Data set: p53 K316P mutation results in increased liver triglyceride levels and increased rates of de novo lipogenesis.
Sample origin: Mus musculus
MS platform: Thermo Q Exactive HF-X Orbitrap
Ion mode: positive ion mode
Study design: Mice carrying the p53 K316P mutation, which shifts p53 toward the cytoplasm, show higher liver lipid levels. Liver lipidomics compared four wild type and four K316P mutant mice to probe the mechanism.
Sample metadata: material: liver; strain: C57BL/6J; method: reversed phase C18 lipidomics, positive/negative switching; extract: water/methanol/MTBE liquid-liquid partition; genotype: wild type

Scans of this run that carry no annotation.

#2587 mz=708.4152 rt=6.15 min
msms = [(88.1126,100),(214.9841,13),(60.9227,4)]

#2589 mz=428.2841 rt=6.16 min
msms = [(428.2841,100),(372.2219,2),(325.3300,1),(85.0286,1),(125.9254,1),(65.9578,1),(250.7519,1)]

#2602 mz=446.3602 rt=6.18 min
msms = [(215.6082,100),(446.3629,64),(60.8126,39),(302.1717,29),(120.1967,23),(144.6754,20),(115.3069,18),(382.8075,18),(199.4162,18),(239.6158,18)]

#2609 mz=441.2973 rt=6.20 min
msms = [(441.2962,100),(315.1561,9),(119.0859,6),(88.1125,4),(57.0776,4),(148.8319,4),(69.0704,4),(145.9359,4),(132.9519,4),(145.9227,4)]

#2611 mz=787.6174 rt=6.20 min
msms = [(508.3617,100),(600.4963,68),(787.6143,50),(320.2549,45),(184.0736,29),(210.1097,12),(60.9803,11),(60.9773,8),(89.0599,7),(362.1885,7)]

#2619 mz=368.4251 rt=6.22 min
msms = [(368.4249,100),(60.0812,1)]

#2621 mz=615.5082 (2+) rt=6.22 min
msms = [(615.5075,100),(334.2354,19),(89.0601,11),(133.0858,5),(216.8205,4),(318.2416,4),(57.0705,2),(177.1123,2),(60.7175,2),(71.0863,1)]

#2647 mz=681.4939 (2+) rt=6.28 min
msms = [(509.1851,100),(133.0860,59),(565.2485,54),(177.1117,27),(453.1227,23),(621.3099,21),(223.0509,15),(279.1156,15),(117.0913,13),(335.1753,13)]

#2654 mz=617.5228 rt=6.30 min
msms = [(617.5226,100),(336.2506,13),(215.8991,1),(338.2658,1),(320.2581,1),(321.2609,1),(215.8739,1),(319.2241,1)]

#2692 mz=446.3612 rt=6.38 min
msms = [(446.3574,100),(217.5409,48),(217.5193,37),(60.6803,29),(288.2287,24),(78.1961,21),(66.1147,21),(56.8822,20),(66.2774,19),(53.1451,19)]

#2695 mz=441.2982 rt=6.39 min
msms = [(441.2961,100),(217.2135,11),(315.1552,6),(217.2388,6),(88.1123,4),(119.0856,4),(75.0431,3),(291.9017,3),(310.3427,3)]

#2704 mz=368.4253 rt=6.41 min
msms = [(368.4249,100),(60.0813,1)]

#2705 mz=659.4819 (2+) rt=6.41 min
msms = [(133.0861,100),(177.1117,49),(117.0918,14),(97.1014,12),(134.0898,12),(385.8576,11),(177.0968,10),(259.8444,9)]

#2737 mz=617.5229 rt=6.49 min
msms = [(617.5228,100),(336.2509,14),(216.1222,2),(338.2684,1),(320.2576,1),(319.2271,1)]

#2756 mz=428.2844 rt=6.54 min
msms = [(428.2844,100),(60.9826,1),(325.3298,1),(372.2225,1),(302.2104,1),(309.2758,1)]

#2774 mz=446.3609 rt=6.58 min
msms = [(446.3599,100),(215.6587,26),(60.8114,5),(60.8083,4),(58.9145,4),(144.9938,4),(307.5075,4),(68.2955,4),(116.6832,3),(67.2143,3)]

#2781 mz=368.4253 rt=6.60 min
msms = [(368.4250,100),(60.0812,1)]

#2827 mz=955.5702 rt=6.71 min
msms = [(955.5620,100),(302.2105,12),(296.2204,6),(307.2391,6),(85.0448,6),(527.5440,5),(73.8929,5),(147.0099,5)]

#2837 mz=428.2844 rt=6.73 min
msms = [(428.2842,100),(372.2210,2),(325.3287,2),(60.9829,2),(85.0292,1),(309.2818,1),(80.0016,1)]

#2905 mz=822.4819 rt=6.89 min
msms = [(184.0733,100),(822.4837,15),(86.0969,7),(125.0001,4)]

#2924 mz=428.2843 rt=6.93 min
msms = [(428.2844,100),(372.2216,2),(60.9829,1),(325.3309,1),(386.9830,1),(70.9432,1),(205.9843,1),(250.2926,1)]

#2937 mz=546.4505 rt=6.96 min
msms = [(546.4512,100),(320.2565,17),(292.2250,8),(318.2395,3),(89.0601,2),(264.1932,2),(302.1609,2),(315.7523,2),(163.9434,2),(94.8831,2)]

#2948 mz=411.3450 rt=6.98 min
msms = [(411.3461,100),(302.2082,5),(71.0863,3),(60.9817,3),(353.3969,3),(60.9847,3),(83.0863,2),(95.0860,2),(168.0260,2),(62.9205,2)]

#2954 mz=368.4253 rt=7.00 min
msms = [(368.4251,100),(60.0813,1),(218.8142,1)]

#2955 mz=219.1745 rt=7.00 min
msms = [(219.1743,100),(203.1431,9)]

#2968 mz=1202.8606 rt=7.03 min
msms = [(224.1637,100),(199.1435,95),(100.1121,83),(425.3108,82),(156.1015,76),(322.2107,69),(298.2119,69),(323.2328,55),(128.1065,54),(142.0862,53)]

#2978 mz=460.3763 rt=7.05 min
msms = [(214.9342,100),(60.9330,23),(89.0601,16),(137.0599,9)]

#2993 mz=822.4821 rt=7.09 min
msms = [(184.0736,100),(822.4789,27),(86.0969,7),(125.0004,4),(60.9836,4)]

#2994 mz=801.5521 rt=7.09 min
msms = [(219.1748,100),(184.0738,25),(216.0968,6),(216.1223,4),(185.0776,3)]

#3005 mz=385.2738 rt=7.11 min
msms = [(67.0550,100),(93.0705,82),(91.0549,77),(79.0549,77),(81.0705,66),(119.0859,54),(95.0861,51),(105.0704,50),(107.0861,40),(131.0858,40)]

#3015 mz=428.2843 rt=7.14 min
msms = [(428.2843,100),(372.2214,2),(325.3304,1),(302.1599,1),(60.9840,1),(85.0284,1),(59.9270,1),(55.9375,1)]

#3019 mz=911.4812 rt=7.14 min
msms = [(911.4830,100),(509.2049,56),(527.2149,31),(124.9379,21),(142.9486,9),(198.9743,8),(176.9923,6),(373.2126,6),(583.2427,4),(425.2649,2)]

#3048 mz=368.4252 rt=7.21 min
msms = [(368.4253,100),(60.0814,1)]

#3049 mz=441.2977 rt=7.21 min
msms = [(441.2964,100),(315.1576,6),(57.0706,3),(111.0443,3),(119.0854,2),(207.8474,2),(201.9948,2),(174.0870,2),(85.1016,2),(189.0118,2)]

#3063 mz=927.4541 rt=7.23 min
msms = [(927.4485,100),(543.1891,14),(525.1809,12),(695.2659,4),(97.1011,4)]

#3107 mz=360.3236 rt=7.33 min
msms = [(360.3228,100),(119.0855,22),(268.3004,20),(91.0546,20),(241.2359,11),(58.0660,10),(60.9822,10),(67.9515,8),(60.9851,6)]

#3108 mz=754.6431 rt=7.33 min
msms = [(754.6432,100),(473.3718,24),(457.3768,18),(60.9811,3),(302.1562,2),(184.0731,2),(53.0213,2),(273.9801,2),(321.9411,2),(524.2332,2)]

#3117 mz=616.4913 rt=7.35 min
msms = [(616.4928,100),(334.2354,34),(194.1157,11),(318.2413,4),(234.1468,3),(89.0603,3),(316.2258,3),(220.1318,2),(320.2572,2),(60.9841,2)]

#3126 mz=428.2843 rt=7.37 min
msms = [(428.2842,100),(214.8480,4),(372.2222,1),(325.3311,1),(311.2942,1),(60.9572,1),(60.9602,1),(324.7697,1),(277.1489,1)]

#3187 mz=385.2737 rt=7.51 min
msms = [(67.0549,100),(93.0704,98),(79.0548,93),(91.0547,84),(81.0705,84),(105.0703,60),(95.0860,55),(119.0858,54),(131.0856,51),(107.0860,40)]

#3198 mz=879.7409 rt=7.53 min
msms = [(879.7432,100),(599.5009,14),(89.0602,14),(184.0734,13),(81.0704,11),(597.4813,10),(95.0855,10),(588.8121,9),(133.0859,9),(481.1487,8)]

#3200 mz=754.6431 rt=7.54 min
msms = [(754.6424,100),(473.3716,29),(457.3765,23),(184.0739,4),(102.1281,2),(87.0447,1),(229.0463,1)]

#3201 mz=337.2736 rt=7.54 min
msms = [(337.2771,100),(81.0704,62),(95.0859,56),(67.0548,44),(69.0705,39),(83.0861,32),(109.1016,27),(55.0549,20),(97.1016,18),(57.0342,18)]

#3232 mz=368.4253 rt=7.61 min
msms = [(368.4257,100),(60.0815,1)]

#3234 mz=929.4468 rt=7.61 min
msms = [(167.0858,100),(929.4479,13),(165.0701,3)]

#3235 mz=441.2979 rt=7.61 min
msms = [(441.2964,100),(315.1548,6),(88.1128,5),(302.1577,4),(60.9824,4),(60.9853,4),(111.0450,2),(137.1326,2),(247.0633,2),(174.0538,2)]

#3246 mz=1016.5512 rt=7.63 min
msms = [(167.0856,100),(929.4475,47),(88.1126,47)]

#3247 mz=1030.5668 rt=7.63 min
msms = [(102.1281,100),(167.0856,55),(929.4479,28)]

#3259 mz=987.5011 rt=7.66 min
msms = [(167.0859,100),(929.4492,41)]

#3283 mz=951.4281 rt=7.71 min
msms = [(951.4287,100),(89.0601,2),(302.1636,1),(702.5603,1),(82.9985,1),(339.1041,1),(266.0190,1)]

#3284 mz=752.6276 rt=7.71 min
msms = [(184.0733,100),(752.6275,24),(471.3551,9),(86.0969,7),(457.3766,6),(125.0001,4)]

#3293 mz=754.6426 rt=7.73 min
msms = [(754.6427,100),(473.3712,26),(457.3763,19),(184.0734,13),(185.0766,3),(194.1155,2),(472.3599,2),(86.0970,1),(583.5161,1),(186.0784,1)]

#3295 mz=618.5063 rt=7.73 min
msms = [(618.5078,100),(336.2512,20),(318.2412,5),(194.1157,4),(208.1307,2),(600.6041,2),(334.2376,2),(83.0864,1),(302.1643,1),(95.0865,1)]

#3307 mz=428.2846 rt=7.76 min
msms = [(428.2847,100),(372.2210,2),(325.3289,2),(60.9846,2),(181.7951,1),(245.8587,1),(286.8349,1),(91.0478,1),(93.8715,1)]

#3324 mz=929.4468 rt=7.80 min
msms = [(167.0858,100),(929.4503,13),(165.0702,4)]

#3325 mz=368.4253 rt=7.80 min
msms = [(368.4257,100),(60.0813,1)]

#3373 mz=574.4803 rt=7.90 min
msms = [(574.4809,100),(320.2561,21),(292.2243,14),(318.2397,3),(214.9735,3),(214.9996,2),(60.9200,2),(95.0860,1),(109.1009,1),(81.0701,1)]

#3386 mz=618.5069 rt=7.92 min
msms = [(618.5075,100),(336.2508,32),(194.1158,4),(318.2406,3),(600.6046,2),(264.2686,2),(320.2567,1),(334.2333,1),(95.0859,1),(208.1307,1)]

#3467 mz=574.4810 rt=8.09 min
msms = [(574.4816,100),(320.2567,22),(292.2253,14),(318.2391,1)]

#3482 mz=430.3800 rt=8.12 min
msms = [(430.3805,100),(165.0910,69),(164.0833,34),(205.1221,12),(311.2937,6),(166.0948,6),(185.1536,6)]

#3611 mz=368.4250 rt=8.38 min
msms = [(368.4253,100),(60.0814,1)]

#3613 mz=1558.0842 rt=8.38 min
msms = [(184.0734,100),(125.0000,4),(754.5390,4),(804.5533,4)]

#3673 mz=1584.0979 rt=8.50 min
msms = [(184.0734,100),(124.9999,5),(804.5521,4),(146.9817,3),(780.5576,3)]

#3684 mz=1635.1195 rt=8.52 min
msms = [(184.0736,100),(125.0002,5),(185.0772,5)]

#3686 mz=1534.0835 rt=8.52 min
msms = [(184.0736,100),(125.0001,4),(754.5397,4),(780.5547,4)]

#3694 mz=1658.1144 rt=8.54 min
msms = [(184.0734,100),(146.9819,7),(694.4894,7),(693.4852,5),(125.0000,5),(619.4698,5),(620.4737,4),(804.5509,4),(854.5692,3)]

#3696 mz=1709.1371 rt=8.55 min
msms = [(184.0734,100),(125.0000,6),(185.0769,5)]

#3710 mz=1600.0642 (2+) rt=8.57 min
msms = [(502.3299,100),(1209.7926,88),(1600.0497,83),(1210.2869,69),(802.5354,43),(500.3144,41),(619.4695,41),(803.5425,33),(1197.7903,32),(550.3298,31)]

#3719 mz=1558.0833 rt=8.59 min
msms = [(184.0734,100),(125.0000,4)]

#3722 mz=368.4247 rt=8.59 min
msms = [(368.4252,100),(60.0813,1)]

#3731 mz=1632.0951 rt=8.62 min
msms = [(644.4737,100),(643.4704,83),(184.0735,79),(146.9820,61),(768.4669,49),(767.4626,36),(827.5394,34),(645.4775,32),(826.5366,23),(619.4705,20)]

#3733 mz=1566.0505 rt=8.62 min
msms = [(184.0733,100),(804.5515,8),(146.9818,5),(125.0001,5),(620.4717,4),(619.4686,4)]

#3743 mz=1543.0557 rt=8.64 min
msms = [(184.0734,100),(185.0770,6),(124.9999,5),(780.5528,4),(215.0158,3)]

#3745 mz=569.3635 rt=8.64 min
msms = [(569.3718,100),(184.0733,29),(60.9874,27),(66.0125,16),(126.1143,15),(79.0143,15),(411.1195,15),(214.1193,14),(129.9405,14)]

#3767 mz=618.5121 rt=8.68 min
msms = [(88.1126,100),(214.7636,5),(60.9860,4),(60.9892,4),(214.8096,4),(438.4070,3)]

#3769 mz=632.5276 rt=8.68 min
msms = [(102.1281,100),(214.8277,22),(214.8536,10),(60.9665,8),(60.0814,4),(105.0007,4),(340.6665,3),(150.1056,3)]

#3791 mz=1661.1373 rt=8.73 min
msms = [(184.0736,100),(125.0002,5),(185.0772,5),(830.5709,3)]

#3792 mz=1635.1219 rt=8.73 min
msms = [(184.0736,100),(185.0771,5),(125.0001,5)]

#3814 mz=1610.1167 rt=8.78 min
msms = [(184.0736,100),(125.0001,4),(830.5717,4),(780.5562,3)]

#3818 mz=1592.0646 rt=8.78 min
msms = [(184.0736,100),(830.5699,6),(125.0004,5),(670.4931,4),(669.4866,4)]

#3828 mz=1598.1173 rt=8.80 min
msms = [(184.0734,100),(125.0000,4),(768.5541,4),(830.5704,4)]

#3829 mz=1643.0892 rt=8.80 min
msms = [(184.0733,100),(125.0000,6),(185.0769,5)]

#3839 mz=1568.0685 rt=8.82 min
msms = [(184.0734,100),(830.5695,5),(125.0001,5),(806.4681,5)]

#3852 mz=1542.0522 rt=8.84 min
msms = [(184.0733,100),(780.5544,7),(125.0001,5)]

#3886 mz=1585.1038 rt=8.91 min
msms = [(184.0733,100),(185.0769,6),(125.0000,4)]

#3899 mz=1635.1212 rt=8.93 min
msms = [(184.0734,100),(185.0769,5),(125.0000,5)]

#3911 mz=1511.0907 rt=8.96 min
msms = [(184.0734,100),(185.0769,6),(125.0001,4)]

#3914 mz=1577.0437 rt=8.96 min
msms = [(647.5036,100),(648.5070,82),(184.0735,24),(119.0858,6),(131.0856,6),(133.1013,5),(117.0702,4),(109.1015,4),(263.2367,4),(123.1171,4)]

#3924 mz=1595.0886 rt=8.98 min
msms = [(184.0734,100),(185.0771,7),(124.9999,5),(806.5699,3),(807.5743,3)]

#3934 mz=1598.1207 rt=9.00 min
msms = [(184.0735,100),(125.0000,4),(792.5538,4),(806.5686,3)]

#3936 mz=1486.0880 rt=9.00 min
msms = [(184.0735,100),(756.5548,5),(730.5390,4),(125.0002,3)]

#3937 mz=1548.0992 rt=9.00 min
msms = [(184.0735,100),(792.5527,4),(125.0002,4),(756.5538,3)]

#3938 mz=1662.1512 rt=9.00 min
msms = [(184.0736,100),(125.0001,5),(806.5683,3),(856.5866,3)]

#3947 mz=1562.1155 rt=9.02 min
msms = [(184.0733,100),(124.9999,4),(756.5532,4),(806.5687,4)]

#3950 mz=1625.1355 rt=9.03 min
msms = [(184.0733,100),(125.0000,5),(185.0769,5)]

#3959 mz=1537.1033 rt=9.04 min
msms = [(184.0734,100),(185.0769,6),(125.0000,4)]

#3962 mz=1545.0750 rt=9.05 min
msms = [(184.0734,100),(185.0770,6),(125.0000,5)]

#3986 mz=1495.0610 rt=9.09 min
msms = [(184.0733,100),(185.0768,7),(124.9999,5),(756.5546,4),(757.5603,4)]

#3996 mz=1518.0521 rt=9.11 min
msms = [(184.0734,100),(780.5486,5),(125.0002,4)]

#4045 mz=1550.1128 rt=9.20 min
msms = [(184.0734,100),(125.0001,4),(782.5692,4),(768.5538,4)]
